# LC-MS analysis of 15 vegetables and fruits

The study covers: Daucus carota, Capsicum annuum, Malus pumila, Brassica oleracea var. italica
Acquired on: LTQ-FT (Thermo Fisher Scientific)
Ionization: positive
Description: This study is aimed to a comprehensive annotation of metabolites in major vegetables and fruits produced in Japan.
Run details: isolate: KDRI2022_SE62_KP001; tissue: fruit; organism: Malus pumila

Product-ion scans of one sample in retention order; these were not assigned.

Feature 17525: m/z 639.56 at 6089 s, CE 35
* 369.23 -> 16
* 371.29 -> 20
* 387.28 -> 5
* 389.24 -> 43
* 406.84 -> 32
* 611.55 -> 23
* 620.76 -> 22
* 621.52 -> 100

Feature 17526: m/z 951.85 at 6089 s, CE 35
* 431.18 -> 38
* 433.29 -> 5
* 447.38 -> 10
* 510.87 -> 4
* 697.60 -> 7
* 701.29 -> 4
* 775.81 -> 5
* 935.87 -> 100

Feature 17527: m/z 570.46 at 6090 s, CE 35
* 177.04 -> 5
* 371.20 -> 100
* 551.52 -> 7
* 552.56 -> 9
* 553.35 -> 40

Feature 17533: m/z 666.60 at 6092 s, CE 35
* 311.53 -> 26
* 353.27 -> 13
* 379.22 -> 14
* 386.31 -> 13
* 398.80 -> 14
* 407.53 -> 13
* 487.34 -> 14
* 538.15 -> 12
* 552.32 -> 14
* 563.26 -> 13
* 593.67 -> 10
* 602.53 -> 14
* 608.19 -> 13
* 610.37 -> 35
* 620.36 -> 14
* 621.80 -> 15
* 630.13 -> 25
* 631.31 -> 15
* 635.56 -> 14
* 647.97 -> 100
* 648.73 -> 98
* 649.43 -> 42

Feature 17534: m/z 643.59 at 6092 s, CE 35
* 240.81 -> 5
* 284.36 -> 5
* 297.43 -> 5
* 308.46 -> 7
* 333.44 -> 8
* 335.50 -> 100
* 336.47 -> 20
* 409.55 -> 7
* 416.78 -> 8
* 457.33 -> 6
* 473.30 -> 5
* 510.74 -> 6
* 534.44 -> 6
* 565.03 -> 9
* 576.46 -> 6
* 581.60 -> 6
* 589.69 -> 7
* 597.57 -> 8
* 599.42 -> 7
* 607.99 -> 7
* 624.49 -> 12
* 625.60 -> 81

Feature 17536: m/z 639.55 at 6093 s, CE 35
* 188.96 -> 6
* 369.34 -> 11
* 371.33 -> 21
* 387.32 -> 8
* 389.23 -> 55
* 406.82 -> 34
* 611.54 -> 36
* 620.85 -> 30
* 621.58 -> 100

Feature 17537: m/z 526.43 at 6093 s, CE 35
* 327.22 -> 100
* 508.56 -> 12
* 509.25 -> 61

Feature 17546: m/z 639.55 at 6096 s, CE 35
* 369.22 -> 12
* 371.25 -> 16
* 386.88 -> 5
* 389.29 -> 48
* 406.34 -> 5
* 407.05 -> 21
* 611.52 -> 26
* 620.80 -> 19
* 621.61 -> 100

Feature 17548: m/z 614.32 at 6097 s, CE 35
* 283.25 -> 16
* 306.06 -> 21
* 307.32 -> 84
* 308.36 -> 50
* 325.48 -> 18
* 333.52 -> 17
* 355.85 -> 13
* 415.23 -> 100
* 435.53 -> 12
* 482.62 -> 15
* 487.40 -> 13
* 509.57 -> 27
* 514.88 -> 13
* 553.86 -> 13
* 555.33 -> 15
* 556.35 -> 12
* 572.22 -> 39
* 577.38 -> 16
* 583.54 -> 15
* 595.61 -> 91
* 596.47 -> 83
* 597.25 -> 89

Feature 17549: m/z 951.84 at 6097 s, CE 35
* 367.62 -> 5
* 391.29 -> 7
* 431.12 -> 75
* 432.24 -> 6
* 433.17 -> 8
* 447.39 -> 9
* 449.31 -> 10
* 451.47 -> 5
* 463.40 -> 4
* 534.93 -> 9
* 657.85 -> 8
* 668.03 -> 4
* 681.70 -> 5
* 697.03 -> 8
* 701.24 -> 6
* 769.69 -> 5
* 933.17 -> 10
* 934.20 -> 5
* 935.02 -> 11
* 935.90 -> 100
* 951.87 -> 6

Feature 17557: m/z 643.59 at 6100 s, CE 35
* 261.04 -> 12
* 289.02 -> 28
* 310.90 -> 24
* 335.47 -> 100
* 336.44 -> 22
* 337.39 -> 48
* 339.05 -> 11
* 383.24 -> 20
* 469.10 -> 11
* 505.46 -> 12
* 510.05 -> 11
* 522.52 -> 11
* 524.66 -> 13
* 556.52 -> 18
* 570.66 -> 10
* 581.49 -> 11
* 608.79 -> 40
* 614.33 -> 12
* 626.04 -> 50
* 626.95 -> 89
* 627.95 -> 25
* 643.85 -> 20

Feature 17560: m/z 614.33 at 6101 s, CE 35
* 282.24 -> 24
* 283.16 -> 13
* 307.43 -> 31
* 308.42 -> 11
* 321.02 -> 8
* 331.36 -> 25
* 335.25 -> 9
* 353.29 -> 10
* 357.44 -> 8
* 358.08 -> 8
* 363.93 -> 11
* 415.25 -> 25
* 500.46 -> 9
* 525.29 -> 7
* 553.90 -> 15
* 568.54 -> 8
* 572.26 -> 10
* 573.19 -> 18
* 585.81 -> 8
* 595.65 -> 100
* 596.65 -> 48
* 597.48 -> 40

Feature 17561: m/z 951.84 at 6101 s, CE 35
* 418.24 -> 4
* 431.14 -> 24
* 472.07 -> 7
* 486.28 -> 7
* 520.89 -> 8
* 609.50 -> 4
* 616.89 -> 6
* 629.62 -> 4
* 653.54 -> 9
* 697.57 -> 14
* 701.46 -> 21
* 729.57 -> 12
* 755.65 -> 5
* 782.89 -> 5
* 807.45 -> 5
* 906.19 -> 8
* 933.12 -> 7
* 933.75 -> 5
* 934.93 -> 6
* 935.91 -> 100
* 951.81 -> 10

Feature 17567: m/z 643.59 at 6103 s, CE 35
* 224.12 -> 11
* 315.04 -> 12
* 324.23 -> 10
* 335.56 -> 57
* 336.52 -> 46
* 337.58 -> 19
* 373.00 -> 12
* 375.24 -> 11
* 391.28 -> 13
* 404.84 -> 10
* 475.61 -> 11
* 514.56 -> 15
* 539.29 -> 11
* 567.88 -> 14
* 573.42 -> 15
* 585.31 -> 13
* 599.61 -> 11
* 608.29 -> 18
* 616.72 -> 11
* 626.44 -> 100
* 627.58 -> 11
* 643.73 -> 10

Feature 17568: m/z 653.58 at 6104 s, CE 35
* 187.06 -> 9
* 201.09 -> 17
* 215.04 -> 14
* 219.05 -> 12
* 229.09 -> 10
* 323.21 -> 16
* 333.26 -> 12
* 341.31 -> 15
* 355.39 -> 22
* 369.32 -> 13
* 371.17 -> 17
* 383.35 -> 100
* 389.37 -> 38
* 401.24 -> 47
* 406.99 -> 15
* 418.96 -> 9
* 439.48 -> 17
* 443.31 -> 14
* 599.60 -> 14
* 617.26 -> 16
* 634.83 -> 65
* 635.66 -> 74

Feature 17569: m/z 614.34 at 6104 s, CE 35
* 282.32 -> 24
* 283.36 -> 17
* 294.59 -> 6
* 305.75 -> 8
* 307.32 -> 36
* 308.39 -> 10
* 333.49 -> 5
* 349.49 -> 5
* 357.76 -> 6
* 379.25 -> 5
* 415.20 -> 12
* 428.48 -> 7
* 461.55 -> 4
* 539.88 -> 5
* 568.44 -> 8
* 572.24 -> 11
* 595.59 -> 100
* 596.66 -> 29
* 597.50 -> 17
* 613.98 -> 6

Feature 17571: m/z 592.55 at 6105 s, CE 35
* 330.30 -> 9
* 574.63 -> 100
* 575.67 -> 4
* 592.57 -> 8

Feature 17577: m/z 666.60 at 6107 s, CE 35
* 311.20 -> 11
* 320.35 -> 7
* 369.30 -> 14
* 389.33 -> 19
* 397.39 -> 14
* 409.21 -> 11
* 415.29 -> 9
* 484.89 -> 7
* 527.59 -> 8
* 537.30 -> 8
* 549.48 -> 9
* 563.42 -> 18
* 565.57 -> 10
* 579.49 -> 12
* 607.28 -> 11
* 611.49 -> 7
* 621.46 -> 7
* 625.53 -> 43
* 640.27 -> 7
* 643.34 -> 9
* 648.71 -> 35
* 649.64 -> 100

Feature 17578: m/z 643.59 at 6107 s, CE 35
* 252.99 -> 14
* 291.11 -> 16
* 335.65 -> 14
* 336.40 -> 20
* 337.54 -> 14
* 338.48 -> 8
* 357.48 -> 12
* 373.51 -> 13
* 415.27 -> 8
* 459.31 -> 12
* 463.92 -> 13
* 469.27 -> 9
* 481.06 -> 10
* 546.23 -> 11
* 556.49 -> 13
* 561.39 -> 8
* 599.56 -> 10
* 604.69 -> 9
* 609.22 -> 21
* 616.82 -> 16
* 626.57 -> 100
* 627.69 -> 27

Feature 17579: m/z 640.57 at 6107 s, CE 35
* 205.00 -> 15
* 249.22 -> 11
* 282.34 -> 20
* 283.59 -> 11
* 333.36 -> 30
* 369.22 -> 31
* 370.32 -> 14
* 371.24 -> 59
* 372.25 -> 20
* 387.23 -> 10
* 388.48 -> 25
* 389.29 -> 67
* 390.35 -> 47
* 406.06 -> 9
* 406.91 -> 50
* 408.08 -> 12
* 430.12 -> 18
* 594.68 -> 29
* 611.50 -> 37
* 612.57 -> 50
* 621.55 -> 89
* 622.54 -> 100

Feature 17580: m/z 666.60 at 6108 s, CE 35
* 311.32 -> 15
* 312.12 -> 12
* 389.39 -> 19
* 390.19 -> 9
* 408.05 -> 11
* 415.37 -> 9
* 433.36 -> 10
* 435.40 -> 10
* 465.21 -> 9
* 544.59 -> 18
* 587.22 -> 8
* 602.03 -> 9
* 608.70 -> 15
* 622.83 -> 17
* 626.03 -> 13
* 626.67 -> 14
* 632.73 -> 19
* 633.58 -> 19
* 636.57 -> 9
* 649.63 -> 53
* 650.52 -> 100
* 651.53 -> 16

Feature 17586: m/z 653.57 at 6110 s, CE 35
* 200.89 -> 26
* 205.01 -> 9
* 215.18 -> 8
* 219.03 -> 11
* 232.94 -> 7
* 247.20 -> 7
* 265.37 -> 8
* 341.29 -> 12
* 355.28 -> 22
* 359.22 -> 7
* 369.49 -> 8
* 371.20 -> 14
* 383.32 -> 100
* 389.34 -> 22
* 401.20 -> 39
* 403.49 -> 7
* 406.98 -> 18
* 439.24 -> 9
* 443.30 -> 10
* 599.57 -> 16
* 634.97 -> 33
* 635.65 -> 56

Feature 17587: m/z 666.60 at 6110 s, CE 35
* 279.27 -> 13
* 281.29 -> 13
* 312.46 -> 20
* 389.17 -> 22
* 398.46 -> 13
* 406.80 -> 15
* 420.65 -> 11
* 435.82 -> 12
* 535.86 -> 12
* 551.34 -> 12
* 555.66 -> 13
* 587.17 -> 24
* 604.63 -> 13
* 622.71 -> 26
* 625.58 -> 20
* 626.52 -> 12
* 633.13 -> 30
* 636.37 -> 12
* 644.10 -> 19
* 649.60 -> 65
* 650.71 -> 100
* 651.75 -> 12

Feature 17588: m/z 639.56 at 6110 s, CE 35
* 205.06 -> 8
* 247.24 -> 6
* 249.22 -> 9
* 282.33 -> 31
* 333.32 -> 25
* 369.27 -> 22
* 370.49 -> 12
* 371.34 -> 24
* 372.28 -> 18
* 373.34 -> 12
* 387.28 -> 12
* 389.16 -> 74
* 390.26 -> 49
* 406.47 -> 7
* 407.08 -> 45
* 408.17 -> 8
* 468.35 -> 5
* 594.68 -> 40
* 611.57 -> 54
* 612.55 -> 37
* 621.39 -> 68
* 622.44 -> 100

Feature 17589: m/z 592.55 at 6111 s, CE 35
* 330.29 -> 10
* 574.61 -> 100
* 592.44 -> 8

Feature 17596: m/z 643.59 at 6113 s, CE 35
* 295.36 -> 9
* 313.14 -> 7
* 327.44 -> 7
* 335.44 -> 100
* 336.38 -> 19
* 337.35 -> 6
* 360.09 -> 6
* 411.56 -> 11
* 449.49 -> 7
* 495.25 -> 14
* 513.43 -> 7
* 543.37 -> 14
* 567.33 -> 6
* 569.64 -> 19
* 585.29 -> 15
* 597.63 -> 9
* 607.43 -> 22
* 615.68 -> 9
* 624.60 -> 7
* 625.46 -> 64
* 626.52 -> 15
* 643.76 -> 8

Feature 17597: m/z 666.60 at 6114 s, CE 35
* 233.32 -> 25
* 269.06 -> 16
* 310.30 -> 37
* 311.40 -> 21
* 337.21 -> 18
* 372.44 -> 13
* 390.33 -> 17
* 416.36 -> 26
* 431.33 -> 12
* 441.53 -> 17
* 525.65 -> 14
* 550.89 -> 20
* 574.45 -> 27
* 582.77 -> 13
* 613.72 -> 16
* 619.78 -> 17
* 622.47 -> 32
* 626.05 -> 71
* 640.78 -> 22
* 649.80 -> 74
* 650.56 -> 100
* 651.49 -> 40

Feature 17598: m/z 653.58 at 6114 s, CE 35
* 187.12 -> 9
* 190.77 -> 8
* 200.93 -> 17
* 204.96 -> 7
* 215.11 -> 13
* 229.10 -> 10
* 257.21 -> 8
* 265.30 -> 8
* 327.34 -> 13
* 333.30 -> 10
* 341.16 -> 7
* 355.33 -> 20
* 369.38 -> 10
* 371.36 -> 9
* 383.24 -> 100
* 389.35 -> 22
* 401.24 -> 44
* 406.90 -> 9
* 443.36 -> 13
* 523.28 -> 8
* 634.72 -> 30
* 635.52 -> 99

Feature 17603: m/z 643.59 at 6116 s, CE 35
* 265.10 -> 5
* 299.10 -> 7
* 309.37 -> 9
* 321.86 -> 9
* 335.47 -> 100
* 336.29 -> 37
* 339.53 -> 6
* 367.41 -> 6
* 471.00 -> 6
* 525.04 -> 7
* 555.53 -> 17
* 569.10 -> 6
* 573.23 -> 5
* 575.31 -> 6
* 579.54 -> 6
* 583.59 -> 8
* 585.41 -> 24
* 599.80 -> 6
* 625.06 -> 11
* 625.69 -> 68
* 626.78 -> 6
* 643.76 -> 10

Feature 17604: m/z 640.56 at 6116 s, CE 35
* 187.06 -> 6
* 249.27 -> 7
* 282.18 -> 22
* 333.42 -> 29
* 341.25 -> 9
* 369.22 -> 22
* 370.49 -> 10
* 371.29 -> 29
* 372.38 -> 15
* 373.31 -> 15
* 387.17 -> 13
* 388.06 -> 7
* 389.27 -> 64
* 390.26 -> 35
* 406.93 -> 25
* 408.03 -> 17
* 564.34 -> 6
* 594.64 -> 28
* 611.57 -> 37
* 612.52 -> 51
* 621.49 -> 54
* 622.47 -> 100

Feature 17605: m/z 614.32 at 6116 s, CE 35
* 282.32 -> 41
* 283.41 -> 31
* 307.44 -> 10
* 308.60 -> 10
* 317.04 -> 5
* 331.42 -> 4
* 567.60 -> 5
* 595.59 -> 100
* 596.62 -> 21
* 597.41 -> 26

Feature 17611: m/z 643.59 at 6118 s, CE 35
* 254.29 -> 6
* 308.34 -> 9
* 335.47 -> 93
* 336.44 -> 21
* 374.55 -> 9
* 407.34 -> 5
* 425.41 -> 7
* 429.25 -> 6
* 455.36 -> 6
* 520.50 -> 6
* 527.23 -> 6
* 529.57 -> 10
* 548.45 -> 14
* 551.26 -> 6
* 567.34 -> 10
* 569.35 -> 13
* 583.58 -> 6
* 585.72 -> 10
* 599.64 -> 10
* 607.37 -> 12
* 625.52 -> 100
* 643.45 -> 8

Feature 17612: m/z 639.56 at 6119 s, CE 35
* 214.98 -> 8
* 369.19 -> 24
* 371.23 -> 31
* 373.25 -> 6
* 387.19 -> 6
* 388.48 -> 8
* 389.31 -> 59
* 406.92 -> 45
* 611.63 -> 65
* 621.39 -> 100

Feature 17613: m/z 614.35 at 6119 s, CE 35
* 282.30 -> 63
* 283.39 -> 39
* 305.34 -> 4
* 306.32 -> 4
* 307.48 -> 20
* 325.24 -> 5
* 331.28 -> 5
* 332.38 -> 6
* 348.64 -> 5
* 415.33 -> 11
* 567.79 -> 5
* 571.29 -> 6
* 572.26 -> 6
* 573.62 -> 7
* 595.68 -> 100
* 596.56 -> 26
* 597.35 -> 26

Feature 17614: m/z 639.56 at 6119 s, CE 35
* 282.38 -> 31
* 283.26 -> 29
* 301.53 -> 13
* 333.35 -> 24
* 370.17 -> 26
* 371.18 -> 29
* 372.30 -> 32
* 373.43 -> 15
* 374.39 -> 21
* 388.28 -> 22
* 389.26 -> 31
* 390.26 -> 62
* 391.27 -> 30
* 407.94 -> 29
* 409.10 -> 25
* 431.09 -> 12
* 594.65 -> 46
* 595.52 -> 34
* 612.50 -> 77
* 613.72 -> 37
* 622.52 -> 99
* 623.46 -> 100

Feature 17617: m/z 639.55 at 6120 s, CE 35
* 188.83 -> 5
* 204.95 -> 4
* 283.40 -> 5
* 311.19 -> 5
* 369.41 -> 25
* 371.24 -> 36
* 373.19 -> 8
* 387.36 -> 11
* 389.29 -> 92
* 391.05 -> 5
* 406.23 -> 8
* 406.88 -> 34
* 430.03 -> 5
* 565.19 -> 6
* 603.69 -> 5
* 611.57 -> 47
* 620.93 -> 17
* 621.58 -> 100

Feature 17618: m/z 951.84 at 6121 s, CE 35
* 431.29 -> 28
* 449.23 -> 5
* 683.54 -> 5
* 697.34 -> 13
* 701.45 -> 15
* 933.99 -> 5
* 935.85 -> 100
* 951.77 -> 7

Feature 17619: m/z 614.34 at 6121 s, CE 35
* 282.28 -> 36
* 283.29 -> 29
* 306.47 -> 8
* 307.40 -> 25
* 308.46 -> 7
* 331.54 -> 14
* 333.54 -> 8
* 572.30 -> 4
* 595.66 -> 100
* 596.79 -> 65
* 597.49 -> 21

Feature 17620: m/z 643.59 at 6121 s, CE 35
* 285.24 -> 8
* 325.17 -> 6
* 335.56 -> 9
* 336.63 -> 12
* 337.45 -> 5
* 367.45 -> 9
* 395.37 -> 8
* 407.35 -> 7
* 415.22 -> 5
* 463.15 -> 6
* 479.18 -> 7
* 499.31 -> 8
* 515.22 -> 5
* 569.31 -> 5
* 585.47 -> 8
* 587.64 -> 21
* 595.42 -> 6
* 603.65 -> 6
* 609.48 -> 9
* 613.13 -> 5
* 617.82 -> 5
* 627.53 -> 100

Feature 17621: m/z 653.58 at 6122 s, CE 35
* 187.02 -> 7
* 200.91 -> 19
* 204.97 -> 7
* 215.07 -> 13
* 219.02 -> 11
* 265.29 -> 7
* 333.30 -> 10
* 341.26 -> 12
* 351.10 -> 12
* 355.41 -> 14
* 369.32 -> 11
* 371.42 -> 9
* 372.47 -> 7
* 383.27 -> 100
* 384.43 -> 39
* 389.18 -> 14
* 390.18 -> 7
* 401.23 -> 31
* 406.88 -> 14
* 599.57 -> 8
* 635.90 -> 38
* 636.70 -> 39

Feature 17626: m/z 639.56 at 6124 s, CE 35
* 204.99 -> 7
* 215.06 -> 5
* 219.06 -> 5
* 249.28 -> 9
* 263.45 -> 5
* 359.20 -> 5
* 369.33 -> 27
* 371.24 -> 38
* 372.93 -> 7
* 387.25 -> 11
* 389.30 -> 92
* 390.77 -> 5
* 404.90 -> 5
* 406.47 -> 9
* 407.07 -> 50
* 430.13 -> 5
* 563.35 -> 6
* 567.43 -> 5
* 611.03 -> 5
* 611.67 -> 57
* 620.94 -> 22
* 621.56 -> 100

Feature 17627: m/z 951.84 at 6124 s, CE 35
* 431.03 -> 44
* 520.98 -> 7
* 639.68 -> 4
* 683.50 -> 12
* 701.53 -> 24
* 863.18 -> 5
* 889.91 -> 6
* 893.79 -> 10
* 933.51 -> 8
* 935.76 -> 100

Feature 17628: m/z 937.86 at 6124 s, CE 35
* 373.33 -> 4
* 415.27 -> 5
* 417.23 -> 100
* 431.07 -> 54
* 433.06 -> 7
* 434.78 -> 9
* 435.43 -> 14
* 449.17 -> 22
* 451.37 -> 6
* 549.50 -> 9
* 642.67 -> 6
* 669.37 -> 19
* 685.60 -> 22
* 687.22 -> 4
* 715.71 -> 5
* 786.77 -> 7
* 887.94 -> 16
* 893.84 -> 24
* 905.88 -> 11
* 919.65 -> 26
* 937.86 -> 12

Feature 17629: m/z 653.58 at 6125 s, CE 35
* 190.90 -> 12
* 200.99 -> 25
* 215.01 -> 11
* 219.04 -> 14
* 229.12 -> 11
* 313.32 -> 11
* 323.32 -> 9
* 333.28 -> 14
* 355.23 -> 31
* 369.35 -> 9
* 373.22 -> 12
* 383.38 -> 100
* 384.42 -> 29
* 389.18 -> 22
* 390.22 -> 11
* 401.26 -> 49
* 402.37 -> 11
* 406.90 -> 15
* 439.51 -> 12
* 599.68 -> 10
* 635.58 -> 31
* 636.67 -> 37

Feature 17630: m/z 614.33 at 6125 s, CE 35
* 237.23 -> 6
* 267.33 -> 5
* 282.30 -> 18
* 283.26 -> 20
* 283.93 -> 5
* 307.57 -> 28
* 331.39 -> 10
* 335.70 -> 6
* 358.45 -> 6
* 412.46 -> 6
* 415.27 -> 28
* 441.34 -> 5
* 523.42 -> 5
* 553.30 -> 6
* 554.36 -> 7
* 572.34 -> 14
* 573.01 -> 9
* 579.22 -> 8
* 581.67 -> 5
* 585.90 -> 7
* 595.68 -> 100
* 597.07 -> 74

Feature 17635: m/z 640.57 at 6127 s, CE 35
* 282.30 -> 22
* 333.49 -> 58
* 334.42 -> 17
* 335.46 -> 22
* 336.63 -> 10
* 370.22 -> 16
* 371.40 -> 13
* 372.25 -> 24
* 389.34 -> 30
* 390.42 -> 33
* 391.41 -> 40
* 407.09 -> 25
* 408.03 -> 21
* 408.97 -> 16
* 567.31 -> 12
* 583.40 -> 11
* 594.73 -> 11
* 595.58 -> 18
* 612.65 -> 33
* 613.60 -> 27
* 622.52 -> 63
* 623.49 -> 100

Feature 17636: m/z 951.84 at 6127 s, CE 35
* 327.18 -> 5
* 401.26 -> 8
* 431.09 -> 60
* 432.08 -> 19
* 433.29 -> 5
* 447.12 -> 8
* 448.89 -> 11
* 450.44 -> 5
* 503.00 -> 6
* 683.49 -> 5
* 697.62 -> 12
* 700.97 -> 5
* 701.63 -> 20
* 755.31 -> 5
* 893.94 -> 4
* 934.45 -> 6
* 935.84 -> 100
* 936.82 -> 54

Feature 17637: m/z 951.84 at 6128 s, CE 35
* 431.15 -> 34
* 447.02 -> 11
* 449.30 -> 17
* 517.31 -> 5
* 698.48 -> 4
* 701.32 -> 17
* 755.50 -> 7
* 759.68 -> 4
* 933.70 -> 14
* 935.81 -> 100
* 951.82 -> 18

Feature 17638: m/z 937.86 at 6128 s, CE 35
* 282.39 -> 8
* 309.32 -> 4
* 361.23 -> 8
* 373.33 -> 5
* 417.10 -> 100
* 431.00 -> 53
* 435.08 -> 25
* 449.06 -> 15
* 458.12 -> 8
* 465.77 -> 5
* 625.20 -> 5
* 671.25 -> 5
* 685.61 -> 17
* 849.67 -> 7
* 895.32 -> 5
* 905.26 -> 5
* 919.67 -> 14
* 921.01 -> 7
* 922.58 -> 4
* 937.90 -> 13

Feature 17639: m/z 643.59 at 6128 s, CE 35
* 229.10 -> 13
* 336.05 -> 22
* 336.87 -> 17
* 359.01 -> 15
* 401.45 -> 11
* 407.26 -> 10
* 460.14 -> 10
* 485.31 -> 8
* 489.63 -> 16
* 497.40 -> 10
* 517.34 -> 9
* 529.46 -> 9
* 536.39 -> 10
* 545.56 -> 9
* 557.63 -> 20
* 559.69 -> 9
* 563.89 -> 13
* 568.73 -> 8
* 576.97 -> 10
* 598.98 -> 10
* 609.80 -> 37
* 627.44 -> 100

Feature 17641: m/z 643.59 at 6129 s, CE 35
* 209.92 -> 12
* 237.24 -> 11
* 308.79 -> 15
* 322.22 -> 25
* 335.33 -> 24
* 336.58 -> 30
* 337.59 -> 22
* 343.16 -> 8
* 345.17 -> 9
* 347.34 -> 10
* 373.49 -> 8
* 569.47 -> 12
* 575.49 -> 8
* 586.02 -> 13
* 587.95 -> 7
* 595.29 -> 15
* 600.15 -> 8
* 606.39 -> 15
* 608.50 -> 8
* 612.54 -> 9
* 626.50 -> 100
* 627.93 -> 25

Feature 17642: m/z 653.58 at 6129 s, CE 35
* 190.99 -> 8
* 200.84 -> 24
* 205.03 -> 8
* 214.96 -> 13
* 229.13 -> 11
* 299.28 -> 8
* 313.22 -> 8
* 327.29 -> 8
* 333.31 -> 12
* 355.27 -> 19
* 369.23 -> 14
* 371.31 -> 19
* 372.80 -> 14
* 383.30 -> 100
* 384.38 -> 38
* 389.30 -> 20
* 401.09 -> 31
* 402.18 -> 19
* 406.61 -> 11
* 635.57 -> 37
* 636.65 -> 38
* 637.64 -> 8

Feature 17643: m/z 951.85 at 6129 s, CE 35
* 431.10 -> 22
* 432.16 -> 30
* 433.21 -> 16
* 447.04 -> 8
* 448.24 -> 5
* 449.61 -> 7
* 474.16 -> 6
* 490.48 -> 5
* 504.24 -> 5
* 519.36 -> 6
* 581.49 -> 5
* 684.99 -> 6
* 699.33 -> 7
* 702.36 -> 23
* 723.90 -> 6
* 892.85 -> 5
* 894.67 -> 8
* 896.73 -> 5
* 909.69 -> 7
* 935.11 -> 24
* 936.78 -> 100
* 937.86 -> 73

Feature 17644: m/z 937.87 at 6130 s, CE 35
* 417.10 -> 100
* 431.06 -> 53
* 434.69 -> 6
* 435.48 -> 19
* 449.24 -> 8
* 472.09 -> 7
* 527.06 -> 5
* 598.55 -> 5
* 606.62 -> 5
* 665.40 -> 6
* 669.36 -> 7
* 684.37 -> 6
* 685.52 -> 20
* 740.33 -> 5
* 788.52 -> 8
* 821.60 -> 10
* 845.65 -> 5
* 876.66 -> 5
* 877.86 -> 6
* 891.73 -> 5
* 919.89 -> 13
* 937.75 -> 9

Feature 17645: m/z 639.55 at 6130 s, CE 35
* 205.05 -> 11
* 282.12 -> 19
* 283.20 -> 20
* 333.43 -> 23
* 334.32 -> 10
* 370.62 -> 24
* 371.40 -> 18
* 372.16 -> 16
* 373.37 -> 21
* 389.28 -> 15
* 390.29 -> 28
* 391.26 -> 21
* 407.24 -> 21
* 408.05 -> 18
* 539.46 -> 10
* 594.79 -> 14
* 595.68 -> 18
* 607.36 -> 9
* 612.60 -> 27
* 613.64 -> 41
* 622.56 -> 69
* 623.46 -> 100

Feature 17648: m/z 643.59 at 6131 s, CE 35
* 244.12 -> 10
* 328.16 -> 10
* 335.25 -> 57
* 336.40 -> 77
* 337.58 -> 13
* 368.32 -> 9
* 371.38 -> 8
* 420.11 -> 10
* 459.51 -> 10
* 460.44 -> 9
* 504.07 -> 8
* 513.79 -> 21
* 516.80 -> 18
* 554.17 -> 23
* 570.92 -> 8
* 584.74 -> 14
* 598.68 -> 11
* 602.38 -> 8
* 609.41 -> 9
* 616.49 -> 10
* 626.34 -> 100
* 627.42 -> 18

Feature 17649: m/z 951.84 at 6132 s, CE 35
* 431.19 -> 19
* 431.99 -> 30
* 433.07 -> 19
* 434.10 -> 9
* 449.32 -> 24
* 450.07 -> 12
* 472.09 -> 8
* 504.39 -> 21
* 515.34 -> 7
* 653.45 -> 7
* 684.37 -> 18
* 685.84 -> 17
* 699.81 -> 11
* 702.83 -> 18
* 703.51 -> 12
* 871.72 -> 7
* 893.32 -> 8
* 894.17 -> 8
* 895.56 -> 9
* 934.65 -> 18
* 936.80 -> 100
* 937.85 -> 64

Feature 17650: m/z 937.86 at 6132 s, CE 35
* 373.36 -> 6
* 417.18 -> 100
* 418.20 -> 18
* 431.15 -> 67
* 432.09 -> 22
* 433.29 -> 15
* 434.88 -> 26
* 435.93 -> 5
* 449.16 -> 8
* 450.16 -> 6
* 458.38 -> 11
* 606.68 -> 6
* 608.64 -> 6
* 626.44 -> 7
* 670.33 -> 10
* 684.65 -> 6
* 685.78 -> 9
* 686.52 -> 7
* 737.49 -> 6
* 835.42 -> 5
* 864.96 -> 6
* 892.11 -> 12

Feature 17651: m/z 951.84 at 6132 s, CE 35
* 431.02 -> 38
* 432.20 -> 15
* 433.11 -> 7
* 447.23 -> 7
* 448.64 -> 7
* 449.59 -> 6
* 697.59 -> 8
* 698.47 -> 5
* 701.50 -> 16
* 702.33 -> 5
* 755.31 -> 8
* 934.52 -> 4
* 935.85 -> 100
* 936.95 -> 47

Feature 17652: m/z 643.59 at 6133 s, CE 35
* 213.05 -> 7
* 335.48 -> 6
* 336.39 -> 13
* 337.49 -> 8
* 411.17 -> 6
* 433.67 -> 8
* 455.55 -> 5
* 457.56 -> 6
* 460.65 -> 5
* 501.37 -> 7
* 503.56 -> 5
* 547.62 -> 5
* 557.56 -> 7
* 584.73 -> 5
* 585.55 -> 11
* 587.73 -> 10
* 599.80 -> 6
* 601.53 -> 9
* 603.60 -> 17
* 609.78 -> 7
* 627.47 -> 100
* 628.63 -> 15

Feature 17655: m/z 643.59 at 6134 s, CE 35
* 220.08 -> 15
* 308.33 -> 9
* 335.59 -> 33
* 336.45 -> 15
* 337.30 -> 15
* 353.60 -> 6
* 444.63 -> 6
* 485.59 -> 7
* 498.52 -> 7
* 540.73 -> 6
* 546.73 -> 7
* 556.70 -> 5
* 559.55 -> 5
* 584.88 -> 9
* 586.55 -> 6
* 599.10 -> 12
* 601.54 -> 6
* 608.22 -> 16
* 609.04 -> 15
* 626.41 -> 100
* 627.47 -> 15
* 643.72 -> 11

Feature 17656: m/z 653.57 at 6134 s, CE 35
* 187.17 -> 6
* 201.08 -> 26
* 219.05 -> 7
* 229.09 -> 9
* 232.91 -> 6
* 319.41 -> 6
* 327.17 -> 7
* 333.45 -> 7
* 341.13 -> 8
* 355.09 -> 10
* 369.20 -> 15
* 371.27 -> 8
* 383.24 -> 73
* 389.09 -> 17
* 401.13 -> 27
* 407.07 -> 10
* 443.41 -> 9
* 599.46 -> 8
* 607.42 -> 7
* 617.45 -> 7
* 634.73 -> 40
* 635.61 -> 100

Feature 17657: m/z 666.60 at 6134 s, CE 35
* 212.85 -> 9
* 281.35 -> 7
* 283.39 -> 13
* 293.41 -> 11
* 311.17 -> 25
* 312.19 -> 7
* 373.44 -> 7
* 389.32 -> 28
* 390.50 -> 9
* 406.70 -> 17
* 438.29 -> 9
* 595.11 -> 10
* 608.64 -> 8
* 620.27 -> 8
* 622.90 -> 12
* 625.15 -> 14
* 626.44 -> 38
* 639.69 -> 9
* 643.95 -> 12
* 649.65 -> 18
* 650.71 -> 100
* 651.65 -> 8
